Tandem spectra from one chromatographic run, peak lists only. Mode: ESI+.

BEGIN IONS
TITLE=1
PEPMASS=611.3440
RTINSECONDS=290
611.348 29
609.327 12
608.307 7
587.255 5
569.247 10
447.245 4
355.262 5
321.181 8
305.188 10
304.175 7
303.173 35
181.109 13
180.104 100
164.076 5
END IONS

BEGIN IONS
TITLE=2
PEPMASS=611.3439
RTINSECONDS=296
611.343 32
609.328 13
608.392 5
590.304 4
569.217 4
343.164 4
305.190 20
305.152 4
304.175 5
303.172 11
301.158 9
181.108 11
180.104 100
138.092 5
END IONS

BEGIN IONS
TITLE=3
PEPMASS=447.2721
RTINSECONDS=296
447.273 100
445.338 9
445.297 15
445.257 29
444.336 6
444.292 12
431.288 8
429.309 8
395.305 7
373.268 6
355.260 8
197.098 7
127.112 6
85.025 13
END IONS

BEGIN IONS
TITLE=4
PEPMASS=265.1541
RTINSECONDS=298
263.151 56
259.131 14
254.147 39
252.107 16
246.131 17
245.143 21
242.139 22
233.138 22
224.125 100
215.121 21
205.107 15
159.117 16
139.080 13
131.084 18
END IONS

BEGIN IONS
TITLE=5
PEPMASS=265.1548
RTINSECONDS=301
263.144 61
254.145 37
233.134 85
232.121 48
224.126 100
219.134 70
215.124 50
201.048 31
194.083 31
183.088 41
169.089 32
165.107 42
95.086 88
81.070 46
END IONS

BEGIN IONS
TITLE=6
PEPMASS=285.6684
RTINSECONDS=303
272.154 78
263.152 36
260.147 100
251.143 30
245.144 16
242.140 63
233.132 45
224.128 99
215.122 61
191.105 14
176.080 14
173.084 17
147.117 14
119.088 19
END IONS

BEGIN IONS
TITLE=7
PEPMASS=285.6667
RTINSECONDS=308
283.162 12
274.157 14
272.159 29
263.151 19
260.148 62
254.149 14
251.143 46
242.138 32
233.133 100
224.128 93
215.121 61
206.117 23
191.102 18
161.138 14
END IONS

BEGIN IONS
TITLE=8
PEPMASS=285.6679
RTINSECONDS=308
283.163 27
274.156 28
272.157 87
263.153 36
260.149 90
254.149 20
251.146 81
245.144 33
242.137 100
233.134 98
229.113 17
224.128 83
215.122 45
206.116 33
END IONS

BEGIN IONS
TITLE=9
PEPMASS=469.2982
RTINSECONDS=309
466.257 22
465.254 71
457.789 49
448.250 23
447.246 100
446.281 36
437.274 26
429.234 53
428.268 29
419.767 34
419.264 50
411.221 33
410.265 25
355.264 55
END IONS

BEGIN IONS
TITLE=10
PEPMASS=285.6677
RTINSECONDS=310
274.158 38
272.158 95
263.153 43
260.147 95
254.150 31
251.886 13
251.145 86
245.146 13
242.139 68
233.132 69
224.126 100
215.123 42
197.110 13
178.098 12
END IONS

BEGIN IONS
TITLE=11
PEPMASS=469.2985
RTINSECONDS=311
465.252 100
457.792 60
448.252 34
447.244 95
446.281 67
437.275 45
429.232 47
428.272 38
419.266 90
410.765 31
410.260 76
401.257 51
373.275 43
355.266 77
END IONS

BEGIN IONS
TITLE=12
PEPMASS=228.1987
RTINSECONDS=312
228.200 100
211.168 12
209.187 9
193.162 27
182.095 9
175.149 20
151.148 14
141.047 11
134.110 9
111.120 8
109.105 22
99.081 8
97.104 16
95.086 9
END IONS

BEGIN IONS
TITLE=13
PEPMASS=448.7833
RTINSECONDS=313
447.272 59
447.241 92
446.345 35
446.287 48
446.256 37
437.274 37
431.319 37
429.235 52
395.302 41
373.273 57
355.266 100
337.252 48
147.117 43
133.103 48
END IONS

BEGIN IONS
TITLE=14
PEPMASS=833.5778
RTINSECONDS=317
633.417 17
632.918 46
632.413 68
447.242 22
431.278 30
425.291 42
407.283 20
391.283 12
390.272 26
389.272 100
373.276 12
371.260 20
355.266 18
353.251 32
END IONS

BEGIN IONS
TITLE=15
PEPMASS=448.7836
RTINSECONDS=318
447.241 82
446.783 27
446.359 13
446.281 100
437.784 34
437.274 46
429.230 15
419.278 26
411.289 14
411.225 15
389.280 15
371.266 16
355.268 25
85.029 13
END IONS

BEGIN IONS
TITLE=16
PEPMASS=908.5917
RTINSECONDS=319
502.306 7
501.309 30
500.305 92
498.352 6
483.305 4
482.296 18
466.285 8
465.289 36
464.285 100
339.270 10
328.163 3
229.168 3
126.023 4
END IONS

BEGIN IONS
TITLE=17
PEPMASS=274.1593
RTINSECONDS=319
272.160 85
264.139 31
263.153 69
257.164 28
255.154 50
242.136 34
241.127 28
236.157 36
236.145 26
233.138 100
226.127 26
224.132 36
215.120 42
180.081 27
END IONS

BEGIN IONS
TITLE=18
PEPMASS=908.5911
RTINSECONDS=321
503.298 4
502.303 9
501.308 28
500.304 80
498.340 6
483.302 8
482.288 19
466.291 6
465.288 29
464.284 100
339.272 7
262.116 4
243.212 4
126.023 5
END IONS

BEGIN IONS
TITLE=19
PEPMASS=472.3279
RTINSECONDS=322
472.329 100
465.252 25
449.286 16
448.247 26
447.281 24
447.244 73
446.785 53
446.280 62
437.777 45
437.277 39
431.280 44
429.234 30
355.266 20
159.119 12
END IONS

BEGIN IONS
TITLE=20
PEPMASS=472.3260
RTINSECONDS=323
472.326 64
465.254 35
448.245 41
447.789 11
447.245 100
446.783 64
446.281 76
438.275 13
437.783 42
437.277 39
431.279 65
429.231 51
355.264 45
159.119 12
END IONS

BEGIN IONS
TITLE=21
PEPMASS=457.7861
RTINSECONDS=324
456.242 24
441.289 30
439.233 23
438.230 100
437.266 30
429.282 23
419.264 25
418.749 24
409.242 35
401.253 24
344.220 42
227.135 23
201.133 26
121.104 47
END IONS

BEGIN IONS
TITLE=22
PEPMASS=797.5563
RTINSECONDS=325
392.288 5
391.284 16
390.275 11
389.271 45
387.253 8
373.277 18
372.265 28
371.260 100
369.245 6
356.275 5
355.264 21
354.253 13
353.249 49
335.239 4
END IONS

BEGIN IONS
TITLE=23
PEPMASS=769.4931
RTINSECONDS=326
391.287 8
374.277 3
373.276 9
356.270 4
355.267 12
280.238 14
279.234 100
223.170 3
209.156 3
137.133 7
END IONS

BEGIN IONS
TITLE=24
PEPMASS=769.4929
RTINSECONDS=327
391.288 6
374.275 3
373.277 11
356.267 4
355.265 10
280.239 15
279.235 100
209.154 3
137.134 4
END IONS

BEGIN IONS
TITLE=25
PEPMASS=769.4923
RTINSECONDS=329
409.293 4
407.286 5
391.289 5
389.270 5
374.269 4
373.275 21
371.262 5
356.266 5
355.265 18
280.239 22
279.235 100
209.160 4
159.117 3
137.133 4
END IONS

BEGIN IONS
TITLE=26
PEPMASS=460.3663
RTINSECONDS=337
460.364 100
458.320 3
431.258 3
410.300 3
387.248 3
355.264 2
335.190 3
245.224 3
163.151 2
135.077 3
123.081 3
109.098 4
95.085 3
85.028 13
END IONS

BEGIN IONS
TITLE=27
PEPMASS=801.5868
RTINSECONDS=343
407.281 8
393.227 5
392.292 7
391.290 23
390.274 6
389.270 13
375.287 4
374.277 26
373.275 89
357.278 10
356.268 28
355.264 100
353.248 7
337.252 7
END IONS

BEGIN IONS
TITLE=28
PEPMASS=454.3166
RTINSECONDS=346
454.322 100
452.311 6
438.205 6
437.318 7
435.239 5
360.224 7
358.312 5
255.108 6
247.147 6
191.108 5
135.119 5
119.086 8
91.055 6
85.027 9
END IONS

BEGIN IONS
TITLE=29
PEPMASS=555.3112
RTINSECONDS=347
555.312 100
553.349 5
552.341 5
456.320 12
455.318 25
454.302 5
334.214 8
333.207 9
189.112 5
166.087 10
144.104 10
131.076 6
130.088 6
85.028 6
END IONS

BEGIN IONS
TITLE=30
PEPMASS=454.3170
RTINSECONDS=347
454.316 100
452.304 14
451.344 6
451.234 6
429.244 8
415.287 7
316.142 6
275.203 7
187.150 6
173.135 6
161.098 6
144.104 7
107.090 6
85.026 6
END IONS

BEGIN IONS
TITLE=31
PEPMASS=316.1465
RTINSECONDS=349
316.146 15
303.702 22
303.171 31
284.153 14
279.156 32
271.134 16
269.145 16
256.314 15
251.174 16
240.056 28
239.161 16
204.031 16
180.103 100
147.122 16
END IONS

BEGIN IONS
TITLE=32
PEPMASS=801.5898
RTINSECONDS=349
801.588 8
410.305 5
409.296 10
392.285 7
391.282 23
389.263 5
374.276 12
373.277 78
358.284 5
357.283 11
356.269 24
355.266 100
337.248 5
161.134 5
END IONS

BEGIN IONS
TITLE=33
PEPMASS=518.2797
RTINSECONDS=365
516.304 11
515.297 11
513.273 12
496.265 23
495.266 100
485.277 21
467.276 31
450.271 14
449.262 61
432.256 12
431.251 60
413.238 59
395.233 12
180.103 10
END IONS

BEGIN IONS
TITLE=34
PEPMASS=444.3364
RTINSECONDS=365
444.333 100
442.351 24
442.304 14
373.331 6
343.193 7
302.246 6
301.243 15
289.218 9
265.193 8
135.117 10
133.067 8
132.981 8
97.101 7
85.029 23
END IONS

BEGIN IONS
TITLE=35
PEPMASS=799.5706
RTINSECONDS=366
413.268 55
409.296 42
405.266 21
391.281 30
390.278 39
389.272 98
375.283 33
373.278 59
371.262 62
357.279 100
355.269 59
353.248 41
343.270 20
335.240 23
END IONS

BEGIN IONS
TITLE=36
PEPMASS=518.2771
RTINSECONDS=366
515.343 22
501.358 20
496.265 27
495.268 90
493.248 24
467.270 53
465.254 27
450.266 21
449.260 100
432.252 34
431.247 96
414.242 21
413.237 59
395.223 32
END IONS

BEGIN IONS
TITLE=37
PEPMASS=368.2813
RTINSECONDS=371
368.284 100
353.248 24
353.137 7
309.210 12
275.179 7
214.095 7
189.173 10
183.117 9
172.127 7
157.102 10
145.102 7
133.105 11
119.090 8
85.029 20
END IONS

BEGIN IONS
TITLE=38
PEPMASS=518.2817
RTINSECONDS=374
516.319 12
515.346 8
496.271 17
495.266 100
468.270 21
467.270 61
450.264 19
449.258 47
432.254 16
431.248 61
414.242 18
413.238 55
396.238 8
395.228 21
END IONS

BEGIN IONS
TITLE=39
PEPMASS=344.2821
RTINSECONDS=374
344.280 100
342.309 5
328.331 5
326.267 7
309.266 4
296.146 5
285.200 6
249.155 4
199.884 4
184.076 4
135.113 6
133.095 4
123.125 8
85.029 10
END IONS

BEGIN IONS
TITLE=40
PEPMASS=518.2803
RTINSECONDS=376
515.305 31
497.267 30
496.269 29
495.266 100
493.243 17
468.275 22
467.270 45
449.257 52
432.250 18
431.248 86
413.241 68
397.228 16
161.136 16
132.103 20
END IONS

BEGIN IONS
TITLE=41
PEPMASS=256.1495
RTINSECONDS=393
252.065 10
233.132 100
233.073 12
225.127 21
224.128 59
215.123 21
206.117 31
191.104 10
187.109 15
183.087 10
171.091 25
159.122 10
143.052 12
129.073 11
END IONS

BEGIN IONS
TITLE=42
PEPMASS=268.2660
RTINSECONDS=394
268.267 100
239.272 8
239.006 7
238.255 8
216.092 8
209.059 10
197.067 7
190.087 8
189.114 9
188.147 8
175.121 7
173.129 7
149.134 11
85.106 8
END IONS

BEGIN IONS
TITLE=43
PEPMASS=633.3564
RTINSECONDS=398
633.358 100
631.384 7
630.382 8
630.319 5
411.250 5
369.176 4
318.311 5
237.117 3
180.104 5
171.118 4
161.138 4
130.055 7
119.085 4
85.029 7
END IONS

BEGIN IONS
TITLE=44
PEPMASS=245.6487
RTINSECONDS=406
243.144 42
239.146 25
237.148 45
225.141 100
216.133 27
199.040 22
189.045 22
186.775 22
184.096 20
171.083 33
164.071 24
160.086 22
121.101 26
119.091 59
END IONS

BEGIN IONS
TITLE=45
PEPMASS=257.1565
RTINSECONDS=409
246.150 97
243.147 27
237.147 37
234.140 100
233.130 18
225.134 75
224.127 11
216.131 17
207.122 16
197.107 10
178.093 10
177.087 9
163.149 10
107.086 15
END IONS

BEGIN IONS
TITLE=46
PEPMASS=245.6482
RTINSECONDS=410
238.207 15
235.147 25
234.140 100
233.141 10
230.173 10
225.133 46
225.014 11
224.129 21
206.111 10
201.036 11
191.109 10
188.099 16
164.103 11
150.060 11
END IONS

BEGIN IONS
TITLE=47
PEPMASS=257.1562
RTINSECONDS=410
246.150 44
243.148 20
242.137 15
237.146 20
234.142 100
233.136 13
225.136 86
216.136 23
184.097 12
177.087 17
171.086 13
147.120 13
135.117 11
93.072 20
END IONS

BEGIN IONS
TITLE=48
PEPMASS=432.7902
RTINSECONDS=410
431.247 72
421.785 36
421.281 75
414.325 22
413.238 47
412.779 47
412.276 89
403.775 15
403.270 28
396.310 11
395.229 22
394.263 17
358.286 17
357.281 100
END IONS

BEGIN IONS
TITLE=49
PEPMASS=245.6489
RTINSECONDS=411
243.144 10
235.144 8
234.144 100
225.133 40
207.127 7
205.105 7
198.105 7
184.204 19
170.077 8
162.144 11
149.136 15
124.037 8
109.101 8
95.086 13
END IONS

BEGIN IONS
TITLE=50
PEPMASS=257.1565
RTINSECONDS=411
246.149 45
239.149 13
239.097 12
237.144 22
234.142 74
225.134 100
216.126 22
207.123 9
197.106 16
178.097 17
177.090 15
170.080 10
107.086 10
95.086 11
END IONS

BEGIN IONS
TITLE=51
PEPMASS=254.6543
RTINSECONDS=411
243.149 14
234.142 100
225.136 56
216.131 9
204.110 9
186.091 9
183.072 9
171.090 12
161.074 12
157.070 9
148.057 7
135.099 7
107.087 10
83.083 7
END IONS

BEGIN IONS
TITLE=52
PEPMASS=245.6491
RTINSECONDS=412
243.149 28
242.305 15
237.145 41
237.092 13
234.140 100
234.111 23
225.138 54
209.195 17
198.123 14
197.105 24
169.106 14
156.072 13
123.119 14
93.072 27
END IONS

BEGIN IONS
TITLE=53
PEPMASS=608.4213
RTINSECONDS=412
608.422 97
599.416 9
468.272 6
467.269 24
450.260 14
449.260 62
432.256 11
431.248 53
414.243 7
413.238 33
395.227 8
358.286 30
357.281 100
275.202 6
END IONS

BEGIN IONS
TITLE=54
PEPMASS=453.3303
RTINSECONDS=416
453.332 13
449.249 14
434.301 8
433.298 9
432.254 8
431.246 22
421.284 19
415.279 34
413.238 8
412.268 23
358.284 15
357.283 100
339.269 10
311.261 13
END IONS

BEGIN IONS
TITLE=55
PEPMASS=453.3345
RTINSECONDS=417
453.337 32
450.267 28
449.261 25
433.289 22
431.246 25
421.283 37
416.289 23
415.280 68
413.239 27
412.776 26
412.274 31
358.285 35
357.280 100
163.148 22
END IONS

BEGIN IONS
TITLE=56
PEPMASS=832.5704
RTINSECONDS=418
441.284 23
440.279 100
438.199 6
437.195 24
422.267 7
419.318 4
401.307 4
383.299 4
375.294 3
358.283 6
357.283 23
300.265 6
299.261 47
END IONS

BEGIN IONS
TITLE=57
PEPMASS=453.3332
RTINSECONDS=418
451.305 13
449.254 12
433.287 14
431.244 17
421.783 11
421.268 14
415.284 78
413.243 12
412.282 14
375.287 20
358.282 19
357.282 100
311.260 23
247.170 13
END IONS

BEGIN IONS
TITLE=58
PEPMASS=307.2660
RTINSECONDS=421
307.267 100
295.355 17
288.140 29
271.156 34
261.216 25
213.180 19
187.152 16
149.133 26
123.119 36
121.101 18
109.098 21
95.087 30
82.072 21
81.069 27
END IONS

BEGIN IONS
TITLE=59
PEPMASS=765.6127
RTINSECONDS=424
765.615 11
762.600 4
761.599 3
466.334 7
430.317 6
301.292 12
300.291 74
283.287 15
282.281 100
264.269 8
252.273 9
184.080 7
END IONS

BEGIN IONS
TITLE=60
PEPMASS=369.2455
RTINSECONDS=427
369.244 100
367.303 32
367.245 13
349.282 16
343.861 10
337.286 11
324.293 14
241.166 15
213.135 14
197.140 10
183.114 12
179.088 12
93.074 11
85.028 24
END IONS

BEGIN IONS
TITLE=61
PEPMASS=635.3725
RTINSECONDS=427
635.373 100
633.416 11
632.355 6
361.274 11
317.065 9
313.274 9
282.280 12
245.146 6
244.152 5
173.134 5
148.119 6
129.070 6
122.027 8
119.088 6
END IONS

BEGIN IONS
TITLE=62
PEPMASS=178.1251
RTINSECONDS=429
178.125 100
167.034 12
136.952 7
131.001 12
128.118 12
119.052 20
91.053 8
END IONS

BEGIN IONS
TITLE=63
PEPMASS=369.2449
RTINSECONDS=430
369.243 100
367.240 15
355.301 7
354.223 9
351.246 8
336.293 13
335.248 8
261.189 7
195.121 8
190.132 8
169.100 7
153.068 8
137.097 7
85.028 34
END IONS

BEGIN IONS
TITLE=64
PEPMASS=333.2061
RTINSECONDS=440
333.205 100
316.246 5
315.240 14
315.187 5
314.223 5
313.173 5
292.156 8
285.092 5
280.158 7
239.232 6
221.123 6
212.216 5
134.107 5
134.025 6
END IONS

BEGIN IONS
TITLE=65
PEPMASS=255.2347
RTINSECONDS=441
251.039 52
241.133 62
237.228 96
234.142 65
231.083 67
218.127 62
208.104 50
202.245 50
151.040 58
149.137 50
129.101 100
95.078 52
93.071 60
86.106 50
END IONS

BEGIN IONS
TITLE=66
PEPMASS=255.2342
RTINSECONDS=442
255.237 98
239.147 83
237.224 52
231.229 58
219.216 100
207.064 60
204.932 54
198.032 56
187.105 81
157.123 52
156.818 69
147.090 69
110.105 71
107.081 54
END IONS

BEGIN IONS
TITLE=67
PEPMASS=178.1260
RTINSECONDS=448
178.126 100
167.023 11
162.092 11
130.067 11
119.053 37
116.976 12
END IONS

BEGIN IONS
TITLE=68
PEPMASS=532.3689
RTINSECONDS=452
532.368 100
530.393 10
530.360 13
529.346 12
529.305 19
515.332 10
513.340 8
336.282 7
326.096 7
243.097 10
201.074 14
121.104 9
119.088 8
95.085 7
END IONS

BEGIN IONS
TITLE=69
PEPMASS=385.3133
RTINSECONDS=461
385.314 100
383.346 17
383.296 30
383.218 17
351.303 17
348.280 20
255.208 21
201.170 21
189.167 19
163.148 19
161.137 16
159.115 19
149.135 16
121.100 19
END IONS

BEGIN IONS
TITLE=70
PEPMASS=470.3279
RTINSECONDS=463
470.325 100
468.373 9
468.310 9
468.257 5
437.220 4
434.303 6
432.333 4
411.249 9
327.300 9
299.262 5
184.075 5
165.097 5
144.105 5
131.087 6
END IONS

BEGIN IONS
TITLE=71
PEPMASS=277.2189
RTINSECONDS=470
277.220 100
231.130 16
206.124 19
197.122 18
184.074 17
179.146 30
175.151 17
152.185 14
135.117 21
128.070 15
127.086 20
121.107 24
107.084 14
95.085 28
END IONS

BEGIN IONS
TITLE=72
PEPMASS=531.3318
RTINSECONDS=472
531.332 100
529.358 19
529.291 4
528.343 5
515.342 7
513.347 5
469.325 7
389.302 4
339.296 5
318.199 4
313.285 4
243.150 3
195.005 4
147.119 6
END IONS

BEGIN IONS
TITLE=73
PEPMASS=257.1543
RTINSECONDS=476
257.153 100
254.840 12
249.087 13
241.110 12
239.158 21
238.995 11
231.151 11
229.072 11
211.129 19
203.131 10
203.109 13
175.114 12
171.077 10
156.066 16
END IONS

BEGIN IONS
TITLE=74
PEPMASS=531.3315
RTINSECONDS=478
531.332 100
529.355 19
528.375 5
515.337 6
496.362 4
470.344 5
469.329 17
469.255 5
440.342 6
291.223 6
197.137 5
145.100 4
142.025 4
106.065 6
END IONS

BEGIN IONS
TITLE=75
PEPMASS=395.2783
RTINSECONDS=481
395.278 100
393.332 7
393.287 9
380.277 9
376.294 7
300.682 6
264.270 16
187.150 11
137.071 6
110.106 7
95.088 6
95.050 7
91.055 8
79.054 8
END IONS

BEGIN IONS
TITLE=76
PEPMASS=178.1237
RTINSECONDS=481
178.127 100
167.025 8
166.991 12
163.091 9
162.095 8
155.936 11
135.056 10
131.001 10
121.097 11
119.050 8
118.083 14
107.086 11
105.071 10
95.073 15
END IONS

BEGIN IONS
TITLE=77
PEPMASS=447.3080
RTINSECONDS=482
447.311 100
445.368 22
445.257 9
444.373 40
429.348 7
429.306 17
397.316 8
385.326 10
355.218 7
177.119 7
175.151 9
165.091 9
145.051 9
116.049 7
END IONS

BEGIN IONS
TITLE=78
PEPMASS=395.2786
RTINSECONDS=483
395.281 100
393.366 4
393.264 6
393.230 4
359.298 5
357.280 6
348.181 4
337.154 5
322.672 5
301.207 4
264.265 6
211.150 5
200.843 4
189.165 5
END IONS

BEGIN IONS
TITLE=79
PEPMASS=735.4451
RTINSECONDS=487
732.425 5
563.551 6
442.228 16
441.224 100
361.308 4
360.301 12
359.296 35
341.282 4
323.272 4
317.211 14
185.079 10
184.074 47
135.119 5
93.071 4
END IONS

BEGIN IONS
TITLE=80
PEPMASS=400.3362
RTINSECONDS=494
400.341 68
398.293 11
360.302 43
359.296 100
341.284 44
339.225 30
323.279 26
249.193 15
203.179 28
161.136 20
149.135 20
147.115 13
85.027 23
81.068 14
END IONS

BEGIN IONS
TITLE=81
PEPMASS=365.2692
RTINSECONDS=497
365.269 23
363.339 87
363.252 100
363.211 6
347.340 27
346.331 19
345.325 40
294.750 8
263.225 7
184.049 5
150.118 8
149.137 6
149.108 27
134.086 6
END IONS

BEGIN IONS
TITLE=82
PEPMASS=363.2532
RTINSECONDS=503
363.252 100
361.234 4
345.331 14
334.990 3
323.691 3
282.173 3
255.129 3
223.130 3
222.150 2
192.092 4
157.100 2
150.117 4
149.111 13
107.085 3
END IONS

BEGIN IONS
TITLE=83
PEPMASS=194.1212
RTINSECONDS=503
194.119 100
192.130 8
178.110 7
171.037 6
163.088 4
159.117 6
149.015 7
138.091 12
136.089 9
135.040 6
133.034 6
107.053 12
93.068 9
END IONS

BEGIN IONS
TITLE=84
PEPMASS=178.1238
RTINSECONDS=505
178.125 100
159.005 6
149.013 11
119.051 25
91.053 5
84.961 8
END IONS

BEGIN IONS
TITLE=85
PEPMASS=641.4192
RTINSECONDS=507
639.486 52
639.408 16
624.408 33
623.410 100
446.379 9
445.373 13
375.240 25
357.236 39
345.235 10
341.219 10
340.224 15
339.222 36
321.212 22
145.063 11
END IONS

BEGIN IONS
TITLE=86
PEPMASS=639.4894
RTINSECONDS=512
639.486 97
637.474 4
637.440 4
636.461 4
623.408 8
376.249 11
375.244 35
358.245 14
357.234 100
340.227 18
339.225 98
322.216 7
321.211 18
END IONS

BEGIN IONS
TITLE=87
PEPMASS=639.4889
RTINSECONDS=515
639.491 100
637.480 6
636.448 4
623.409 6
376.246 3
375.243 25
358.235 16
357.233 61
341.202 2
340.229 13
339.224 67
322.216 4
321.215 14
321.179 2
END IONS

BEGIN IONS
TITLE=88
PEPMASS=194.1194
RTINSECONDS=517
194.121 100
177.131 10
167.029 9
151.122 10
149.016 5
135.046 7
103.073 10
83.088 15
81.055 6
END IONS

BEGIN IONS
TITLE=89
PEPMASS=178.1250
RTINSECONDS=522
178.125 100
167.026 6
132.002 9
130.087 9
119.050 9
94.065 5
91.055 21
82.073 9
END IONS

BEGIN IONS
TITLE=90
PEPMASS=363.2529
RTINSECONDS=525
363.253 100
361.283 29
361.235 90
343.240 8
294.198 11
282.213 10
281.258 13
271.244 7
197.101 7
195.127 7
175.116 8
159.110 9
147.115 8
111.112 8
END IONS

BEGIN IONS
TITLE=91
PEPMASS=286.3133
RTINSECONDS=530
286.314 100
281.142 9
273.172 8
257.250 11
243.234 8
186.112 11
176.130 10
173.086 11
161.129 10
156.048 9
139.156 9
111.081 8
109.102 10
86.105 10
END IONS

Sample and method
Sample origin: Mus musculus
Mass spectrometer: maXis
Preparation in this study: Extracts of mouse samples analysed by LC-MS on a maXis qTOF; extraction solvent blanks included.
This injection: genotype: Cd8a knockout; model: MUP-uPA
Study: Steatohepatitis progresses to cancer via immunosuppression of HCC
